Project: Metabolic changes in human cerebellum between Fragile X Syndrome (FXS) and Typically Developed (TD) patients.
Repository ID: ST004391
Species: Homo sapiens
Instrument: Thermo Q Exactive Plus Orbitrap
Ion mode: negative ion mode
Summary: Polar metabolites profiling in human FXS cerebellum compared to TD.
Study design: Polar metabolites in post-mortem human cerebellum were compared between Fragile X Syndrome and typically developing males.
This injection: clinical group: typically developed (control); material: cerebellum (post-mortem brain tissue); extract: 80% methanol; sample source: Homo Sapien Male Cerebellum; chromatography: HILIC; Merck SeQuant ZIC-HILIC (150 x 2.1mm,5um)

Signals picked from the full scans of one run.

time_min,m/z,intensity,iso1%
5.37,227.105,2.8e4,-
5.37,169.086,2.8e4,-
5.37,226.073,2.6e4,-
5.37,257.116,2.6e4,-
5.37,122.966,2.4e4,-
5.37,249.089,2.2e4,-
5.40,124.050,1.1e5,-
5.40,162.913,6.2e4,-
5.40,108.019,5.9e4,-
5.40,95.024,5.4e4,-
5.40,288.930,5.0e4,9
5.40,111.055,4.8e4,-
5.40,114.018,4.6e4,-
5.40,273.077,3.5e4,-
5.40,218.969,2.9e4,-
5.40,115.050,2.6e4,-
5.40,99.007,2.3e4,-
5.42,201.906,9.2e4,-
5.42,243.899,3.0e4,-
5.42,156.920,2.6e4,-
5.45,100.984,1.3e5,-
5.45,130.094,4.8e4,-
5.45,135.944,3.3e4,-
5.45,213.149,2.4e4,-
5.50,75.007,1.2e5,-
5.50,200.173,2.4e4,-
5.50,204.913,2.3e4,-
5.52,184.097,7.0e4,-
5.52,111.044,2.6e4,-
5.54,121.028,2.0e5,-
5.54,157.051,1.6e5,-
5.54,101.060,1.5e5,-
5.54,186.078,1.3e5,-
5.54,121.051,1.3e5,-
5.54,189.077,9.6e4,-
5.54,150.016,9.4e4,-
5.54,147.067,9.3e4,-
5.54,172.062,7.8e4,-
5.54,225.089,5.6e4,-
5.54,160.051,4.8e4,-
